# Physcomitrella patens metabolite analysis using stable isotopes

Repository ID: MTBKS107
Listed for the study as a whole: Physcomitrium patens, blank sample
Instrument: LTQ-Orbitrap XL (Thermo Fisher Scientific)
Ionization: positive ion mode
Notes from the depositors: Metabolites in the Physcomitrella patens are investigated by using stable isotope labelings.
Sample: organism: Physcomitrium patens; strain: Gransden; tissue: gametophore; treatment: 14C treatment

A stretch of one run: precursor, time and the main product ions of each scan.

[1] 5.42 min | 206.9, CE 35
123.0,999

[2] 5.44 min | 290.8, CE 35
206.8,999

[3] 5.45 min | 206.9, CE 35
122.9,999

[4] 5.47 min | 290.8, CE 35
206.9,999

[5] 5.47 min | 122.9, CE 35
70.1,753
95.0,633
97.1,341
114.0,999

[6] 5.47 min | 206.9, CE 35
123.1,999

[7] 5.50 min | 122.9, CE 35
61.2,83
63.0,112
81.1,658
83.1,384
88.2,275
95.2,277
104.9,61
114.0,999

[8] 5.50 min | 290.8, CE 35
206.8,999

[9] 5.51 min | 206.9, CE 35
122.9,999

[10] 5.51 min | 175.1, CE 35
60.0,497
70.1,90
112.1,57
114.1,50
115.2,40
116.1,603
130.1,402
157.1,741
158.2,999

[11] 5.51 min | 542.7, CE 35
290.8,81
374.7,55
457.9,146
458.5,999

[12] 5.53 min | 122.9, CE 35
57.2,186
63.2,246
67.0,425
72.0,150
78.9,64
81.1,999
82.2,363
88.3,243
95.2,912
96.1,357
102.5,455
104.0,734
105.0,362
106.1,285
107.9,253
110.9,519
112.1,381
114.0,884
114.8,159

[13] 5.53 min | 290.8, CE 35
206.9,999

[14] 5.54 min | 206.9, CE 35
123.0,999

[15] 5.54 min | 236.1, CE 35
86.1,181
149.1,999
152.0,78
177.0,287
192.0,611

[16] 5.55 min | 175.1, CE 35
60.0,485
70.1,109
112.0,71
114.2,42
116.1,575
130.1,380
157.1,734
158.1,999

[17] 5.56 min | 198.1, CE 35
95.1,87
154.2,999
155.1,329

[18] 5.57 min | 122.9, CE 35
57.0,72
67.2,67
73.1,117
79.2,54
81.2,705
82.1,131
86.1,63
91.1,47
95.2,550
95.8,176
98.3,61
99.1,44
104.6,100
114.0,999

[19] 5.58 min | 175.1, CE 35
60.0,521
70.0,98
112.2,69
114.2,40
116.1,582
130.1,407
157.1,717
158.1,999

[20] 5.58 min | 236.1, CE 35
86.1,640
87.1,63
149.0,999
152.1,394
177.1,276
192.1,620
194.9,66
206.0,77
218.2,44

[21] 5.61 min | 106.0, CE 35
60.0,999
88.0,240

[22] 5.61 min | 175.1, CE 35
60.0,472
70.1,94
112.1,66
114.1,54
116.1,612
130.1,401
157.1,703
158.1,999

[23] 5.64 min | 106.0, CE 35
60.0,999
88.1,242

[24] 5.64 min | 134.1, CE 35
87.1,292
88.1,999
117.1,79
123.2,92
124.3,111
125.1,41

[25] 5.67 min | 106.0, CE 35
60.0,999
88.0,222

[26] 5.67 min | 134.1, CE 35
87.1,325
88.0,999
117.1,96
123.0,108
124.3,123

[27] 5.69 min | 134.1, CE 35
87.1,315
88.1,999
115.9,121
117.1,76
123.1,67
124.3,90

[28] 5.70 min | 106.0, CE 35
60.0,999
88.1,239

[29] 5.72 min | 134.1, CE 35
87.1,272
88.1,999
116.0,572
117.1,69
124.4,45

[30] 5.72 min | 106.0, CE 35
60.0,999
88.0,240

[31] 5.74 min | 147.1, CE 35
130.1,999

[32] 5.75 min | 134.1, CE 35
87.2,124
88.0,564
116.0,999

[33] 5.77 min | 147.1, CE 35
130.1,999
131.1,443

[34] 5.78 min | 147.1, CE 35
131.0,999

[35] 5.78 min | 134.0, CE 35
87.1,56
88.2,456
116.0,999

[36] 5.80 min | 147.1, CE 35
130.1,999
131.1,462

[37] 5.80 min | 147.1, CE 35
131.1,999

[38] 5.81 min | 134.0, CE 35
87.1,43
88.0,424
116.0,999

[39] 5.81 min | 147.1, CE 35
132.1,999

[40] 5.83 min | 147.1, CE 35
130.0,999
131.1,476

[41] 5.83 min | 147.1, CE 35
131.1,999

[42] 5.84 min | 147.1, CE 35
132.1,999

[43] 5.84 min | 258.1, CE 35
104.1,999

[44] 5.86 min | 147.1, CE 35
130.0,999
131.1,429

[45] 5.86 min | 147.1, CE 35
131.0,999

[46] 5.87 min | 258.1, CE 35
104.0,999

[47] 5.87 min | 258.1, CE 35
104.1,999
105.1,740

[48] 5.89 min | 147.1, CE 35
130.1,999
131.1,440

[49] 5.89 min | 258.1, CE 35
104.1,999

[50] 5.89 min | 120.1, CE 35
74.0,985
102.0,999

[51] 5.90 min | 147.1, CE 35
102.1,49
130.1,179
131.1,999
